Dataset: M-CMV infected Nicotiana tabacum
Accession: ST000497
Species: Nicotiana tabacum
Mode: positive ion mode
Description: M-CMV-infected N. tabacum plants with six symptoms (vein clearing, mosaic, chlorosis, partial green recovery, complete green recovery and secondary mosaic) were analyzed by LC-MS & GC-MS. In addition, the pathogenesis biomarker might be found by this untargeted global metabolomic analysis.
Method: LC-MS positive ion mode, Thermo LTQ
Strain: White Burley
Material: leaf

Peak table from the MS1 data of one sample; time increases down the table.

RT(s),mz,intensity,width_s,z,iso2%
377,783.8,1.5e4,4,-,-
377,766.2,4.1e4,8,1,-
377,902.1,3.6e4,4,-,-
377,887.0,3.0e4,2,-,-
377,854.3,3.0e4,3,-,-
377,794.0,1.9e4,2,-,-
377,810.8,1.4e4,4,-,-
377,385.4,1.4e4,2,-,-
377,738.3,1.3e4,2,-,-
378,616.1,2.0e4,2,1,-
378,615.4,1.3e4,4,-,-
378,787.9,2.9e4,4,-,-
378,601.0,1.8e4,2,1,-
378,599.1,1.7e4,2,-,-
379,219.1,1.4e4,25,-,-
379,200.9,5.9e4,15,-,-
380,206.1,2.4e4,38,-,-
380,220.0,1.6e4,17,-,-
380,204.1,6.1e4,31,-,-
381,302.2,1.4e4,4,-,-
381,297.0,1.5e4,4,-,-
381,233.1,1.4e4,15,-,-
382,105.2,4.7e4,8,-,-
382,203.1,4.2e4,22,-,-
382,305.1,2.6e4,33,-,-
382,212.1,2.1e4,13,-,-
383,105.8,6.9e4,23,-,-
383,86.2,2.1e4,6,-,-
384,231.1,1.4e4,14,-,-
385,196.9,6.4e4,22,-,-
385,303.4,2.7e4,11,-,-
385,179.2,1.6e4,6,-,-
385,286.3,1.6e4,15,-,-
385,295.1,4.5e4,12,-,-
385,194.0,3.1e4,20,-,-
385,98.9,2.0e4,22,-,-
385,295.9,4.3e4,17,-,-
385,202.0,3.9e4,23,-,-
385,94.1,2.7e4,20,-,-
385,294.1,1.3e4,7,-,-
386,80.2,1.4e4,10,-,-
386,189.1,1.4e4,21,-,-
386,186.1,6.9e4,25,-,-
386,200.1,3.6e4,36,-,-
386,188.0,2.7e4,24,-,-
387,212.9,2.6e4,9,-,-
388,115.2,3.0e4,19,-,-
388,211.0,1.7e4,42,-,-
389,82.9,2.9e4,26,-,-
389,287.0,2.6e4,37,-,-
389,309.0,1.4e4,17,-,-
389,266.1,1.6e4,17,-,-
393,165.0,3.2e4,36,-,-
394,92.0,2.2e4,41,-,-
396,209.2,2.1e4,9,-,-
401,95.5,6.2e4,5,-,-
407,209.9,5.6e4,34,-,-
427,295.2,2.3e4,6,-,-
434,295.8,3.4e4,15,-,-
435,296.0,1.8e4,3,-,-
